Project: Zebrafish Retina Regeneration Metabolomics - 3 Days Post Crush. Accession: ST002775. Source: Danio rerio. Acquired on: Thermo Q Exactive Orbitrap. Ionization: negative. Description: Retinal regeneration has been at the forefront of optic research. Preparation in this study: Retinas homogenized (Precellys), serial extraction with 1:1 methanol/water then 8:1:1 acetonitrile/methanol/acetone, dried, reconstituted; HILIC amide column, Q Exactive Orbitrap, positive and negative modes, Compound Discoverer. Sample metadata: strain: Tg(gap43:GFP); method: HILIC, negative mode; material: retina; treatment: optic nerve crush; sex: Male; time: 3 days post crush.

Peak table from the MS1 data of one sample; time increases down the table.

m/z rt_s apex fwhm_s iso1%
152.002 253 1.8e6 6 -
143.107 253 1.1e6 8 -
112.985 253 6.3e5 77 -
125.990 253 4.4e5 5 -
79.956 253 2.9e5 5 -
135.075 253 2.8e5 12 -
134.891 253 1.8e5 6 -
106.980 253 1.5e5 5 -
246.976 253 1.2e5 4 -
357.982 253 1.0e5 9 -
148.062 254 1.8e6 10 -
210.044 254 9.1e5 6 -
330.920 254 3.8e5 23 -
193.813 254 1.3e5 6 -
191.816 254 1.2e5 8 -
166.834 255 1.8e6 23 -
132.899 255 1.6e6 4 -
166.836 255 1.1e6 23 -
96.969 255 5.1e5 5 -
132.945 255 4.1e5 4 -
200.806 255 2.5e5 4 -
180.016 255 2.0e5 15 -
198.809 255 1.8e5 5 -
174.934 255 1.4e5 28 -
178.858 255 1.0e5 10 -
167.834 256 1.7e6 9 -
393.073 256 1.5e6 5 12
168.831 256 6.0e5 17 -
182.950 256 4.2e5 4 -
261.128 256 2.6e5 8 -
147.029 256 2.2e5 27 -
277.087 256 1.8e5 5 -
121.040 256 1.8e5 6 -
169.831 256 1.6e5 8 -
224.917 256 1.3e5 4 -
195.810 256 1.2e5 8 -
185.022 257 1.5e6 21 -
130.956 257 1.1e6 18 -
153.868 257 8.1e5 8 -
571.132 257 6.4e5 5 16
171.138 257 5.7e5 46 -
155.865 257 5.4e5 9 -
298.070 257 5.4e5 9 -
132.953 257 4.4e5 21 -
173.004 257 3.6e5 20 -
199.170 257 3.4e5 41 -
330.070 257 3.4e5 5 -
150.886 257 3.4e5 5 -
152.883 257 3.1e5 6 -
385.010 257 2.9e5 6 -
259.023 257 2.1e5 22 -
144.029 257 1.8e5 6 -
300.068 257 1.8e5 9 -
320.063 257 1.5e5 19 -
265.947 257 1.5e5 13 -
175.001 257 1.5e5 20 -
170.082 257 1.4e5 14 -
197.808 257 1.4e5 7 -
322.023 257 1.3e5 7 -
154.880 257 1.2e5 5 -
101.059 257 1.2e5 16 -
213.926 257 1.0e5 18 -
133.013 258 1.8e6 19 -
187.019 258 5.1e5 20 -
136.107 258 4.1e5 25 -
263.950 258 4.0e5 14 -
325.033 258 3.9e5 9 -
121.030 258 3.5e5 20 -
169.086 258 3.2e5 24 -
361.010 258 1.9e5 6 -
119.946 258 1.6e5 19 -
327.030 258 1.4e5 7 -
535.155 258 1.4e5 6 -
363.007 258 1.3e5 6 -
382.992 258 1.3e5 7 -
593.114 258 1.2e5 5 -
365.051 258 1.0e5 8 -
217.854 259 4.0e5 17 -
211.929 259 3.0e5 18 -
186.103 259 2.3e5 27 -
214.859 259 1.7e5 17 -
190.018 260 1.9e6 7 6
216.854 260 1.7e6 17 -
238.913 260 1.5e6 18 -
161.935 260 1.0e6 19 12
167.836 260 6.9e5 16 -
237.917 260 4.3e5 18 -
136.861 260 3.6e5 21 -
97.040 260 3.3e5 27 -
204.942 260 3.2e5 17 -
112.039 260 3.2e5 8 -
255.822 260 3.1e5 12 -
257.820 260 2.8e5 13 -
155.873 260 2.6e5 18 -
417.323 260 2.3e5 25 -
142.924 260 2.2e5 18 -
174.887 260 1.9e5 18 -
122.035 260 1.4e5 40 -
279.085 260 1.2e5 7 -
157.944 260 1.2e5 18 -
259.817 260 1.0e5 14 -
236.919 260 1.0e5 17 -
134.865 261 1.3e6 21 -
289.944 261 2.1e5 6 -
182.988 261 2.0e5 27 -
105.016 261 1.9e5 17 -
203.946 261 1.8e5 16 -
171.830 261 1.4e5 12 -
104.020 261 1.0e5 17 -
272.056 262 1.1e6 5 10
294.038 262 7.7e5 6 10
364.950 262 3.7e5 5 -
192.052 262 3.5e5 5 -
473.166 262 2.7e5 3 -
366.948 262 2.5e5 6 -
237.076 262 1.9e5 5 -
138.859 262 1.8e5 20 -
354.016 262 1.5e5 5 -
363.953 262 1.4e5 5 -
299.075 262 1.4e5 5 -
504.161 262 1.2e5 5 -
215.083 262 1.1e5 14 -
540.138 262 1.1e5 6 -
349.077 262 1.1e5 15 -
169.833 263 5.4e5 15 -
415.221 263 4.3e5 8 23
138.987 263 3.1e5 21 -
255.233 264 8.2e5 29 19
103.039 264 3.3e5 12 -
213.880 264 2.7e5 16 -
116.971 264 2.5e5 19 -
239.913 264 2.3e5 18 -
118.058 264 1.3e5 26 -
293.151 265 3.5e5 7 18
178.037 267 2.2e6 8 7
134.864 267 2.1e6 21 -
229.156 267 1.8e6 6 11
91.029 267 2.5e5 30 -
171.831 267 2.0e5 17 -
265.133 267 1.8e5 5 -
214.014 267 1.7e5 7 -
227.202 267 1.4e5 30 -
300.194 267 1.4e5 7 -
83.024 267 1.0e5 29 -
215.877 267 1.0e5 15 -
156.912 268 2.5e5 22 -
185.154 268 2.4e5 45 -
107.024 268 2.0e5 42 -
116.926 268 1.9e5 18 -
118.932 268 1.7e5 21 -
213.186 268 1.2e5 44 -
195.906 269 1.6e6 19 11
299.071 269 8.7e5 7 11
236.953 269 5.5e5 16 -
261.042 269 5.2e5 8 14
239.060 269 3.1e5 12 -
196.902 269 2.8e5 18 -
156.998 269 2.3e5 22 -
183.934 269 2.1e5 15 -
331.954 269 1.7e5 7 -
196.904 269 1.7e5 18 -
300.040 269 1.7e5 15 -
116.050 269 1.6e5 7 -
303.009 269 1.5e5 5 -
407.174 269 1.4e5 4 -
294.832 269 1.4e5 14 -
204.080 269 1.3e5 6 -
259.019 269 1.3e5 4 -
255.048 269 1.2e5 4 -
101.060 270 1.7e6 21 7
136.862 270 9.1e5 21 -
192.911 270 5.5e5 19 -
283.265 270 4.8e5 27 -
194.049 270 3.9e5 7 -
344.220 270 3.6e5 5 -
285.086 270 3.6e5 7 -
237.092 270 3.2e5 10 -
156.001 270 2.9e5 23 -
315.894 270 2.4e5 16 -
220.065 270 1.6e5 6 -
380.197 270 1.5e5 4 -
271.941 270 1.2e5 17 -
333.951 270 1.0e5 7 -
316.891 271 7.4e5 17 20
118.926 271 5.7e5 24 -
271.107 271 3.3e5 5 -
115.003 271 2.1e5 28 -
288.960 271 1.8e5 5 -
310.903 271 1.6e5 12 -
106.040 271 1.1e5 25 -
182.955 271 1.0e5 17 -
112.921 271 1.0e5 22 -
114.933 272 1.0e6 21 -
185.043 272 3.7e5 7 -
155.046 272 3.4e5 6 -
169.833 272 2.8e5 7 -
160.998 272 2.7e5 6 -
225.011 272 2.5e5 5 -
180.956 272 2.3e5 20 -
136.990 272 2.0e5 23 -
104.024 272 1.9e5 31 -
350.173 272 1.4e5 4 -
202.965 272 1.3e5 6 -
246.993 272 1.1e5 5 -
161.913 272 1.0e5 21 -
143.107 273 1.9e6 23 -
133.013 273 1.6e6 6 -
136.891 273 1.1e6 5 -
157.123 273 1.0e6 41 -
180.033 273 6.5e5 7 -
235.109 273 4.4e5 5 -
179.038 273 3.9e5 23 -
279.136 273 2.4e5 4 -
325.108 273 1.3e5 5 -
284.268 273 1.1e5 27 -
87.044 273 1.0e5 31 -
219.175 274 2.2e6 30 18
114.019 274 1.8e5 30 -
206.942 274 1.4e5 25 -
156.004 274 1.2e5 23 -
73.028 275 1.3e6 17 -
84.008 275 7.9e5 22 -
119.016 275 4.8e5 23 -
129.091 275 4.0e5 37 -
101.023 275 4.0e5 20 -
147.044 275 3.7e5 7 -
112.051 275 2.9e5 41 -
296.122 275 2.5e5 10 -
346.126 275 1.6e5 5 -
129.994 276 1.8e6 6 -
265.120 276 1.4e6 4 14
227.017 276 1.3e6 5 -
225.019 276 1.1e6 6 -
320.145 276 9.9e5 5 -
247.112 276 7.2e5 5 -
115.075 276 6.7e5 34 7
253.093 276 6.4e5 5 -
260.060 276 5.5e5 5 -
211.953 276 5.3e5 5 -
360.143 276 5.2e5 4 -
306.979 276 4.5e5 4 -
229.014 276 4.5e5 4 -
288.995 276 4.2e5 14 25
149.045 276 3.9e5 23 -
230.048 276 3.8e5 8 -
199.028 276 3.5e5 9 -
308.976 276 3.0e5 4 -
94.017 276 2.5e5 4 -
133.988 276 2.5e5 4 -
157.013 276 2.4e5 4 -
131.034 276 2.4e5 25 -
85.028 276 2.3e5 15 -
362.140 276 2.2e5 4 -
374.182 276 2.2e5 4 -
241.075 276 2.2e5 6 -
495.266 276 2.2e5 4 -
121.040 276 2.2e5 23 -
362.176 276 2.2e5 3 -
257.172 276 1.7e5 5 -
70.945 276 1.7e5 6 -
338.038 276 1.7e5 5 -
274.140 276 1.3e5 4 -
412.175 276 1.3e5 4 -
310.087 276 1.2e5 7 -
207.051 276 1.2e5 22 -
309.083 276 1.2e5 7 -
213.950 276 1.2e5 4 -
396.164 276 1.1e5 5 -
205.035 276 1.1e5 8 -
344.058 277 1.9e6 6 10
413.178 277 1.7e6 5 12
341.192 277 1.7e6 5 -
363.174 277 1.4e6 6 5
252.095 277 1.2e6 10 -
278.055 277 1.2e6 8 10
228.050 277 1.1e6 8 -
206.068 277 1.0e6 5 -
145.013 277 9.8e5 18 6
171.088 277 8.7e5 6 -
308.127 277 8.0e5 6 -
362.120 277 7.8e5 6 12
302.100 277 5.1e5 7 14
111.008 277 4.9e5 54 -
168.085 277 3.8e5 6 -
265.077 277 3.5e5 6 -
109.040 277 3.4e5 27 -
335.172 277 3.3e5 4 -
208.065 277 3.1e5 5 -
399.073 277 2.9e5 6 -
357.154 277 2.9e5 6 -
277.057 277 2.9e5 6 -
344.109 277 2.8e5 4 -
267.080 277 2.8e5 5 30
152.061 277 2.4e5 6 -
286.000 277 2.2e5 12 -
82.029 277 1.8e5 44 -
136.051 277 1.7e5 29 -
340.188 277 1.7e5 4 -
407.158 277 1.7e5 5 -
72.008 277 1.6e5 6 -
318.130 277 1.5e5 4 -
222.030 277 1.4e5 7 -
343.054 277 1.4e5 4 -
165.068 277 1.3e5 4 -
350.861 277 1.2e5 4 -
422.035 277 1.2e5 4 -
364.890 277 1.1e5 5 -
254.036 277 1.0e5 4 -
123.019 277 1.0e5 24 -
286.913 278 7.3e5 6 -
84.008 278 7.1e5 21 -
115.920 278 6.6e5 16 -
243.062 278 6.4e5 5 -
272.884 278 6.0e5 7 -
276.037 278 4.4e5 26 -
232.925 278 3.9e5 16 -
272.000 278 2.9e5 6 -
112.987 278 2.9e5 12 -
288.910 278 2.6e5 7 -
151.039 278 2.5e5 82 -
245.984 278 2.2e5 8 -
127.003 278 2.1e5 19 -
362.170 278 2.0e5 5 -
270.018 278 1.8e5 9 -
330.204 278 1.6e5 5 -
159.029 278 1.3e5 12 -
286.178 278 1.3e5 3 -
201.957 278 1.3e5 31 -
246.075 278 1.2e5 9 -
569.209 278 1.2e5 7 -
211.931 278 1.2e5 8 -
227.140 278 1.1e5 6 -
379.148 278 1.1e5 6 -
143.107 279 2.0e6 17 10
101.060 279 1.8e6 12 -
210.931 279 8.9e5 12 -
307.124 279 6.5e5 5 -
101.023 279 4.2e5 4 -
209.934 279 2.9e5 9 -
202.014 279 2.7e5 4 -
146.024 279 2.1e5 42 -
204.011 279 1.0e5 4 -
163.840 280 1.3e6 5 -
165.837 280 1.2e6 5 -
300.960 280 7.1e5 6 -
136.107 280 5.1e5 6 -
172.830 280 2.8e5 4 -
439.160 280 1.5e5 5 -
433.088 280 1.3e5 9 -
292.943 280 1.2e5 5 -
137.891 280 1.1e5 7 -
298.963 281 1.0e6 6 -
170.833 281 5.4e5 5 -
168.836 281 3.2e5 7 -
328.082 281 3.1e5 6 -
127.000 281 3.0e5 10 -
347.052 281 2.8e5 15 -
434.086 281 2.7e5 7 30
316.891 281 2.2e5 5 -
221.093 281 2.2e5 4 -
457.133 281 1.3e5 10 -
458.131 281 1.2e5 9 -
136.891 282 9.7e5 7 -
127.025 282 5.5e5 4 -
346.054 282 4.7e5 12 -
135.894 282 3.4e5 7 -
226.012 282 2.8e5 18 -
150.001 282 2.1e5 82 -
348.050 282 1.8e5 9 -
132.899 282 1.5e5 6 -
159.939 283 2.2e6 13 -
236.971 283 1.1e6 19 -
156.944 283 6.6e5 13 -
161.935 283 3.5e5 12 14
238.913 283 2.4e5 12 -
475.166 283 2.1e5 5 -
261.092 283 2.0e5 7 -
340.044 283 1.3e5 6 -
318.062 284 1.7e6 7 11
220.065 284 1.0e6 4 -
736.277 284 5.8e5 4 26
453.185 284 5.8e5 6 21
400.021 285 8.0e5 7 7
625.199 285 7.9e5 6 25
345.081 285 5.6e5 7 11
129.055 285 5.3e5 35 -
848.270 285 5.3e5 5 35
683.114 285 4.7e5 6 30
283.083 285 4.4e5 7 -
364.088 285 4.1e5 6 13
150.041 285 3.9e5 7 -
386.133 285 2.9e5 7 14
587.159 285 2.6e5 5 -
669.225 285 2.3e5 6 25
367.101 285 2.2e5 6 -
628.173 285 2.0e5 6 22
458.047 285 1.4e5 7 -
398.026 285 1.2e5 6 -
650.194 285 1.1e5 6 -
681.119 285 1.1e5 6 -
